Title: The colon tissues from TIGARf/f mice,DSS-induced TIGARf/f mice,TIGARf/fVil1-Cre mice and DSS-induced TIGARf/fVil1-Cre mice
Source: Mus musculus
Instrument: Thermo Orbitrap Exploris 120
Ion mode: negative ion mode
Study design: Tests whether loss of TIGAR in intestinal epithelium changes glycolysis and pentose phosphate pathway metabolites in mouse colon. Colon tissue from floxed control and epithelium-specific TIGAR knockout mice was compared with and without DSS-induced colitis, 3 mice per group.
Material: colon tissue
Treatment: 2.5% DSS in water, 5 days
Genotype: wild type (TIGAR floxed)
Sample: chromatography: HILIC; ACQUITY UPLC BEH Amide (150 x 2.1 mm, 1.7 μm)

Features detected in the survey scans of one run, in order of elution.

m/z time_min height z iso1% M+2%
320.997 6.03 2.9e5 - - -
918.979 6.03 1.3e5 - - -
390.000 6.04 8.8e5 - - -
345.015 6.04 5.4e5 - - -
463.012 6.04 3.9e5 - - -
690.993 6.04 2.9e5 - - -
171.027 6.04 1.7e5 - - -
485.003 6.04 9.8e5 - - -
116.973 6.04 5.3e5 - - -
120.032 6.04 5.0e5 - - -
427.018 6.04 4.4e5 - - -
280.979 6.04 4.2e5 - - -
608.990 6.04 4.0e5 - - -
1031.026 6.04 3.6e5 - - -
545.015 6.04 3.6e5 - - -
381.009 6.04 3.4e5 - - -
822.007 6.04 2.3e5 - - -
656.996 6.04 1.1e6 - - -
509.021 6.04 6.6e5 - - -
813.015 6.04 6.5e5 - - -
1043.551 6.05 9.2e5 - - -
881.049 6.05 9.2e5 - - -
973.530 6.05 5.6e5 - - -
362.981 6.05 5.1e5 - - -
895.017 6.05 4.4e5 - - -
552.008 6.05 4.3e5 - - -
470.055 6.05 3.7e5 - - -
82.004 6.05 3.6e5 - - -
99.006 6.05 3.4e5 - - -
88.561 6.05 1.0e6 - - -
97.672 6.05 6.9e5 - - -
70.449 6.05 6.6e5 - - -
470.011 6.05 4.9e5 - - -
93.021 6.05 3.6e5 - - -
96.757 6.05 3.6e5 - - -
552.064 6.05 3.5e5 - - -
879.546 6.06 7.1e5 - - -
127.997 6.06 5.1e5 - - -
106.784 6.06 4.8e5 - - -
534.017 6.06 3.7e5 - - -
973.029 6.06 9.9e5 - - -
79.561 6.06 6.2e5 - - -
718.047 6.06 5.5e5 - - -
1014.029 6.06 5.5e5 - - -
203.074 6.06 4.8e5 - - -
196.994 6.06 4.3e5 - - -
526.987 6.06 3.8e5 - - -
865.027 6.06 3.7e5 - - -
370.011 6.06 3.0e5 - - -
932.026 6.07 7.8e5 2 74 -
891.025 6.07 6.8e5 - - -
173.057 6.07 6.4e5 - - -
783.025 6.07 6.0e5 - - -
636.043 6.07 5.5e5 - - -
444.984 6.07 4.3e5 - - -
201.071 6.07 3.5e5 - - -
76.256 6.07 3.4e5 - - -
838.043 6.07 6.4e5 - - -
242.043 6.07 6.1e5 - - -
554.007 6.07 5.8e5 - - -
452.014 6.07 4.2e5 - - -
690.994 6.07 2.8e5 - - -
850.023 6.08 5.1e5 - - -
492.990 6.08 5.1e5 - - -
574.993 6.09 7.8e5 - - -
402.999 6.09 7.0e5 - - -
472.004 6.09 6.1e5 - - -
381.009 6.09 3.1e5 - - -
627.018 6.09 2.8e5 - - -
732.016 6.09 2.7e5 - - -
780.001 6.09 2.6e5 - - -
410.987 6.10 4.3e5 - - -
651.009 6.10 2.0e5 - - -
268.130 6.10 1.7e5 - - -
882.018 6.10 1.6e5 - - -
156.912 6.10 1.3e5 - - -
129.019 6.10 1.3e5 - - -
119.017 6.11 1.0e6 - - -
320.997 6.11 2.6e5 - - -
575.997 6.11 1.6e5 - - -
134.047 6.11 5.1e5 - - -
636.010 6.11 4.7e5 - - -
299.006 6.11 4.4e5 - - -
195.044 6.11 1.6e5 - - -
836.977 6.11 1.5e5 - - -
198.976 6.11 1.3e5 - - -
718.012 6.12 3.6e5 - - -
800.015 6.12 2.1e5 - - -
672.971 6.12 1.9e5 - - -
128.035 6.12 1.3e5 - - -
194.989 6.12 1.3e5 - - -
307.998 6.12 6.2e5 - - -
235.974 6.12 5.3e5 - - -
161.046 6.12 1.6e5 - - -
303.034 6.12 1.5e5 - - -
467.349 6.12 1.5e5 - - -
182.057 6.12 1.5e5 - - -
590.967 6.12 1.3e5 - - -
204.053 6.12 1.3e5 - - -
225.994 6.12 8.2e5 - - -
